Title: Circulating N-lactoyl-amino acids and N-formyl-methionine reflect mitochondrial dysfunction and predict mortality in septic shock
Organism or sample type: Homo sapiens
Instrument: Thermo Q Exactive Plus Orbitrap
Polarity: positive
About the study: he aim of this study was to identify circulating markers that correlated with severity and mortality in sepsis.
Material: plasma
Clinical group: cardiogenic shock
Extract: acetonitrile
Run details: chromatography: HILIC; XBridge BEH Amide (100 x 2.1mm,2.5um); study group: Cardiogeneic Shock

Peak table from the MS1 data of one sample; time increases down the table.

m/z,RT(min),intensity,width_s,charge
589.911,5.53,6.9e5,6,-
690.898,5.53,6.4e5,6,-
592.921,5.53,5.7e5,3,-
502.843,5.53,5.6e5,6,-
401.856,5.53,5.3e5,6,-
491.934,5.53,4.9e5,5,-
689.888,5.53,4.9e5,3,-
221.933,5.53,4.9e5,6,-
77.927,5.53,4.8e5,12,-
292.970,5.53,4.8e5,3,-
390.947,5.53,4.3e5,5,-
494.945,5.53,4.1e5,5,-
698.796,5.53,3.9e5,6,-
756.839,5.53,3.9e5,6,-
324.918,5.53,3.6e5,6,-
306.889,5.53,3.6e5,7,-
395.955,5.53,3.4e5,5,-
297.978,5.53,3.4e5,5,-
591.910,5.53,3.3e5,3,-
499.832,5.53,3.1e5,6,-
684.878,5.53,3.1e5,5,-
332.911,5.53,3.1e5,10,-
692.898,5.53,3.1e5,6,-
406.864,5.53,3.0e5,6,-
518.874,5.53,2.7e5,5,-
398.965,5.53,2.7e5,5,-
753.828,5.53,2.7e5,6,-
303.879,5.53,2.6e5,5,-
796.774,5.53,2.5e5,5,-
420.897,5.53,2.4e5,5,-
562.863,5.53,2.3e5,6,-
321.908,5.53,2.3e5,7,-
695.785,5.53,2.3e5,7,-
366.910,5.53,2.3e5,6,-
363.901,5.53,2.1e5,3,-
600.820,5.53,2.1e5,7,-
559.853,5.53,1.8e5,6,-
226.941,5.53,1.7e5,5,-
493.932,5.53,1.6e5,5,-
856.813,5.53,1.5e5,5,-
464.888,5.53,1.3e5,7,-
362.855,5.53,1.2e5,5,-
270.950,5.53,1.2e5,6,-
755.827,5.53,1.2e5,6,-
662.816,5.53,1.1e5,6,-
79.990,5.53,1.1e5,16,-
86.909,5.53,1.1e5,15,-
670.759,5.53,1.1e5,8,-
851.804,5.53,8.4e4,5,-
434.850,5.53,6.9e4,8,-
632.802,5.53,6.8e4,6,-
172.973,5.55,1.8e5,5,-
564.881,5.55,1.3e5,6,-
602.818,5.55,1.1e5,6,-
410.048,5.55,9.3e4,5,-
121.916,5.55,9.1e4,10,-
305.965,5.57,5.9e5,6,-
209.987,5.57,5.2e5,6,-
441.958,5.57,4.9e5,7,-
376.017,5.57,3.6e5,5,-
539.935,5.57,2.6e5,6,-
637.911,5.57,1.5e5,5,-
96.934,5.57,8.9e4,18,-
308.984,5.59,4.5e5,5,-
152.022,5.59,4.0e5,6,-
213.005,5.59,3.9e5,6,-
172.031,5.59,3.7e5,6,-
155.041,5.59,2.8e5,6,-
171.036,5.59,2.2e5,5,-
176.886,5.59,1.8e5,15,-
403.942,5.59,1.8e5,5,-
216.063,5.59,1.3e5,5,-
79.925,5.59,8.3e4,13,-
276.850,5.60,5.0e5,15,-
493.999,5.60,4.5e5,3,-
178.880,5.60,3.9e5,15,-
412.764,5.60,3.5e5,9,-
309.100,5.60,3.0e5,5,-
241.095,5.60,2.4e5,5,-
203.139,5.60,1.8e5,6,-
278.830,5.60,1.6e5,9,-
122.071,5.60,9.9e4,6,-
405.078,5.62,8.6e5,5,-
208.118,5.62,8.2e5,6,-
396.022,5.62,7.3e5,5,-
178.951,5.62,5.7e5,6,-
474.765,5.62,2.0e5,16,-
276.928,5.62,1.9e5,5,-
288.075,5.62,1.8e5,6,-
572.741,5.62,1.7e5,6,-
476.762,5.62,1.3e5,7,-
534.785,5.62,9.8e4,14,-
128.107,5.62,5.8e4,8,-
314.787,5.64,8.2e5,8,-
142.993,5.64,5.2e5,6,-
141.998,5.64,3.3e5,6,-
118.061,5.64,3.1e5,7,-
201.066,5.64,2.2e5,6,-
478.742,5.64,1.0e5,6,-
574.720,5.64,8.9e4,5,-
232.842,5.66,8.4e5,8,-
540.391,5.66,7.9e5,5,-
276.832,5.66,5.9e5,8,-
233.933,5.66,4.8e5,5,-
376.788,5.66,4.8e5,7,-
197.975,5.66,4.1e5,5,-
316.785,5.66,2.9e5,9,-
476.744,5.66,2.7e5,6,-
175.108,5.66,2.6e5,7,-
293.954,5.66,2.5e5,6,-
234.840,5.66,2.3e5,8,-
414.744,5.66,2.1e5,7,-
370.753,5.66,1.7e5,6,-
576.699,5.66,1.7e5,5,-
378.786,5.66,1.6e5,10,-
638.699,5.66,1.3e5,5,-
213.063,5.66,1.1e5,6,-
235.930,5.66,7.1e4,5,-
90.091,5.66,7.0e4,6,-
163.110,5.68,9.9e5,6,-
74.060,5.68,9.1e5,7,-
172.166,5.68,7.7e5,5,-
355.012,5.68,5.9e5,5,-
237.181,5.68,4.6e5,5,-
222.940,5.68,4.4e5,5,-
152.147,5.68,4.3e5,5,-
246.237,5.68,3.3e5,6,-
392.967,5.68,3.1e5,5,-
111.148,5.68,2.7e5,6,-
125.071,5.68,1.1e5,9,-
338.832,5.68,1.0e5,8,-
152.071,5.68,7.7e4,6,-
102.091,5.70,6.1e5,7,-
118.086,5.70,5.2e5,5,-
103.039,5.70,4.2e5,5,-
124.087,5.70,3.8e5,11,-
85.028,5.70,1.9e5,5,-
85.040,5.70,8.0e4,5,-
220.941,5.72,5.7e5,6,-
229.155,5.72,5.1e5,5,-
76.039,5.74,9.4e5,5,-
182.058,5.74,6.9e5,9,-
137.984,5.74,6.6e5,3,-
337.036,5.74,5.7e5,5,-
135.977,5.74,5.2e5,3,-
301.990,5.74,3.7e5,6,-
244.960,5.74,2.3e5,7,-
361.020,5.74,1.9e5,7,-
134.019,5.76,9.6e5,6,-
472.940,5.76,9.1e5,6,-
389.973,5.76,8.9e5,5,-
391.980,5.76,8.8e5,5,-
554.942,5.76,8.1e5,8,-
257.143,5.76,8.0e5,5,-
137.029,5.76,7.7e5,9,-
546.955,5.76,7.2e5,7,-
328.035,5.76,5.6e5,6,-
553.980,5.76,5.5e5,6,-
282.071,5.76,4.5e5,5,-
299.983,5.76,4.4e5,5,-
246.033,5.76,4.1e5,7,-
718.948,5.76,4.0e5,8,-
348.100,5.76,4.0e5,5,-
800.951,5.76,3.4e5,7,-
128.947,5.76,3.1e5,7,-
166.084,5.76,3.0e5,24,-
628.958,5.76,2.8e5,10,-
430.103,5.76,2.5e5,7,-
694.987,5.78,8.2e5,7,-
614.028,5.78,7.9e5,6,-
612.021,5.78,7.8e5,7,-
555.986,5.78,6.7e5,7,-
637.988,5.78,6.3e5,5,-
473.984,5.78,5.7e5,5,-
186.983,5.78,5.7e5,14,-
635.981,5.78,5.3e5,7,-
104.957,5.78,4.7e5,10,-
710.961,5.78,4.0e5,13,-
471.976,5.78,3.9e5,6,-
587.956,5.78,3.7e5,7,-
792.963,5.78,3.7e5,6,-
298.025,5.78,3.5e5,6,-
301.035,5.78,3.5e5,9,-
751.963,5.78,3.1e5,16,-
450.976,5.78,2.9e5,10,-
462.030,5.78,2.1e5,7,-
664.997,5.80,3.6e5,13,-
84.555,5.80,3.6e5,8,-
669.959,5.80,3.3e5,11,-
679.514,5.80,2.6e5,7,-
978.004,5.82,5.3e5,5,-
884.023,5.82,4.8e5,6,-
575.976,5.82,4.3e5,9,-
879.462,5.82,4.2e5,10,-
949.484,5.82,3.9e5,7,-
244.954,5.82,3.8e5,23,-
920.464,5.82,3.8e5,10,-
105.002,5.82,3.3e5,35,-
93.667,5.82,2.6e5,10,-
505.954,5.82,2.3e5,13,-
135.003,5.82,2.2e5,33,-
884.522,5.82,2.0e5,6,-
296.060,5.82,1.9e5,7,-
855.000,5.84,9.3e5,9,-
621.473,5.84,9.0e5,15,-
907.982,5.84,8.5e5,15,-
75.444,5.84,8.2e5,10,-
418.989,5.84,8.2e5,22,-
336.986,5.84,8.2e5,21,-
896.002,5.84,8.0e5,9,2
90.977,5.84,7.9e5,33,-
773.498,5.84,7.3e5,6,-
128.948,5.84,7.2e5,11,-
228.022,5.84,6.9e5,21,-
960.964,5.84,6.8e5,11,2
720.016,5.84,6.7e5,9,-
500.991,5.84,6.6e5,18,-
785.479,5.84,6.5e5,17,-
802.019,5.84,5.8e5,7,2
826.481,5.84,5.3e5,14,-
582.994,5.84,4.8e5,11,-
814.500,5.84,4.4e5,9,-
698.980,5.84,3.6e5,13,-
937.503,5.84,3.3e5,9,-
908.483,5.84,3.3e5,14,-
87.218,5.84,3.3e5,8,-
786.984,5.84,3.2e5,15,-
966.021,5.84,3.0e5,5,-
761.518,5.84,3.0e5,11,-
534.975,5.84,2.9e5,9,-
747.001,5.84,2.7e5,10,-
439.925,5.84,2.4e5,8,-
843.520,5.84,2.3e5,8,-
745.623,5.84,2.3e5,22,-
108.249,5.84,1.9e5,16,-
87.749,5.84,1.9e5,31,-
485.986,5.86,9.8e5,11,2
267.110,5.86,8.0e5,6,-
732.497,5.86,7.5e5,9,-
172.980,5.86,7.3e5,33,-
919.962,5.86,7.1e5,16,-
867.481,5.86,6.7e5,9,2
756.458,5.86,6.1e5,18,-
797.459,5.86,6.1e5,9,2
638.012,5.86,6.0e5,11,-
78.107,5.86,4.4e5,8,-
855.502,5.86,4.4e5,8,-
776.989,5.86,3.9e5,8,-
989.984,5.86,3.7e5,7,-
722.942,5.86,3.6e5,9,-
292.976,5.86,3.3e5,18,-
978.505,5.86,2.6e5,7,-
308.990,5.86,1.6e5,7,-
187.003,5.88,8.9e5,14,-
268.975,5.88,6.1e5,22,-
333.139,5.88,5.7e5,6,-
269.145,5.88,5.0e5,9,-
187.080,5.88,3.5e5,18,-
551.951,5.88,2.4e5,9,-
434.984,5.88,1.6e5,17,-
707.019,5.89,8.3e5,6,-
744.477,5.89,7.4e5,16,-
87.977,5.89,6.7e5,35,-
529.010,5.89,6.6e5,5,-
207.014,5.89,6.0e5,7,-
459.030,5.89,5.7e5,5,-
540.991,5.89,5.3e5,6,-
789.021,5.89,5.1e5,6,-
552.971,5.89,4.6e5,5,-
371.020,5.89,4.4e5,6,-
871.026,5.89,4.1e5,5,-
693.017,5.89,3.9e5,5,-
511.970,5.89,3.8e5,5,-
377.028,5.89,3.7e5,6,-
101.071,5.89,3.3e5,5,-
775.018,5.89,3.2e5,5,-
80.948,5.89,2.5e5,15,-
798.980,5.89,2.1e5,5,-
123.003,5.89,1.3e5,10,-
765.062,5.91,1.0e6,6,-
543.014,5.91,9.6e5,6,-
570.012,5.91,9.4e5,6,-
581.992,5.91,7.2e5,6,-
847.064,5.91,6.9e5,6,-
611.013,5.91,6.7e5,6,2
663.995,5.91,5.9e5,5,-
441.094,5.91,5.7e5,5,-
652.015,5.91,5.3e5,5,-
634.974,5.91,5.2e5,8,-
499.989,5.91,4.8e5,7,-
929.067,5.91,4.7e5,5,-
253.015,5.91,4.5e5,6,-
716.977,5.91,3.7e5,6,-
745.998,5.91,3.4e5,7,-
605.100,5.91,3.4e5,5,-
517.990,5.91,3.3e5,11,-
715.957,5.91,2.7e5,30,-
187.009,5.91,2.6e5,13,-
824.969,5.91,2.2e5,16,-
123.053,5.91,2.0e5,5,-
566.974,5.91,1.9e5,6,-
756.959,5.91,1.8e5,16,-
282.043,5.93,7.5e5,11,-
364.047,5.93,6.2e5,13,-
593.972,5.93,4.1e5,6,-
269.026,5.93,2.8e5,13,-
268.966,5.93,2.1e5,10,-
337.981,5.97,3.4e5,6,-
528.052,5.97,3.2e5,9,-
111.055,5.97,1.4e5,16,-
109.060,5.99,8.7e5,8,-
232.017,5.99,7.9e5,6,-
340.991,5.99,6.7e5,6,-
147.022,5.99,6.5e5,33,-
399.033,5.99,6.2e5,7,-
105.029,5.99,5.8e5,9,-
106.050,5.99,5.8e5,7,-
481.035,5.99,5.7e5,8,-
563.038,5.99,4.7e5,8,-
396.023,5.99,4.5e5,8,-
257.009,5.99,4.4e5,7,-
110.071,5.99,4.3e5,12,-
269.146,5.99,4.0e5,6,-
422.994,5.99,3.9e5,6,-
560.028,5.99,3.7e5,8,-
727.043,5.99,3.6e5,5,-
446.049,5.99,3.4e5,10,-
478.025,5.99,3.4e5,8,-
268.949,5.99,3.3e5,33,-
645.041,5.99,2.5e5,6,-
351.030,5.99,2.3e5,9,-
129.002,5.99,2.1e5,17,-
610.055,5.99,2.0e5,12,-
642.031,5.99,2.0e5,7,-
504.997,5.99,2.0e5,6,-
304.026,5.99,1.8e5,8,-
155.043,6.01,8.9e5,7,-
362.094,6.01,8.8e5,6,-
259.028,6.01,8.0e5,7,-
128.949,6.01,7.6e5,18,-
133.061,6.01,6.6e5,7,-
105.004,6.01,5.0e5,28,-
296.066,6.01,4.9e5,5,-
423.033,6.01,4.1e5,7,-
587.040,6.01,3.1e5,5,-
505.037,6.01,3.1e5,6,-
187.024,6.01,2.6e5,28,-
419.984,6.01,2.4e5,5,-
821.419,6.01,2.4e5,8,-
250.102,6.03,9.4e5,6,-
341.031,6.03,6.9e5,8,-
109.026,6.03,4.3e5,5,-
623.954,6.03,1.3e5,16,-
217.082,6.05,8.7e5,6,-
239.064,6.05,8.1e5,6,-
283.028,6.05,6.2e5,6,-
861.921,6.05,6.1e5,18,-
914.903,6.05,5.3e5,8,-
268.853,6.05,3.9e5,33,-
128.960,6.05,3.8e5,33,-
739.417,6.05,3.0e5,18,-
414.108,6.05,2.7e5,5,-
239.014,6.05,2.5e5,6,-
868.956,6.05,1.9e5,17,-
105.006,6.07,2.7e5,28,-
610.852,6.07,2.3e5,8,-
253.999,6.09,5.4e5,7,-
466.076,6.09,5.1e5,6,-
378.062,6.09,3.7e5,8,-
296.059,6.09,3.4e5,8,-
885.881,6.09,2.9e5,17,-
401.973,6.09,2.8e5,6,-
460.015,6.09,2.7e5,5,-
102.055,6.09,2.5e5,7,-
712.084,6.09,1.9e5,6,-
542.018,6.09,1.6e5,6,-
214.056,6.11,9.9e5,9,-
159.076,6.11,9.9e5,6,-
378.012,6.11,3.8e5,7,-
548.079,6.11,3.5e5,8,-
803.878,6.11,2.4e5,14,-
319.970,6.11,2.2e5,5,-
331.111,6.11,2.0e5,5,-
269.141,6.11,1.8e5,14,-
815.858,6.11,1.4e5,16,-
428.124,6.12,4.1e5,6,-
630.081,6.12,3.3e5,7,-
346.120,6.12,3.1e5,6,-
152.079,6.12,2.9e5,6,-
557.870,6.12,1.9e5,8,-
128.962,6.12,1.7e5,23,-
626.883,6.12,1.4e5,13,-
439.925,6.14,3.6e5,15,-
123.042,6.14,2.4e5,6,-
313.143,6.14,1.6e5,9,-
779.917,6.16,6.6e5,23,-
791.898,6.16,4.7e5,20,-
604.433,6.16,4.7e5,10,-
709.894,6.16,4.0e5,14,-
522.430,6.16,3.7e5,14,-
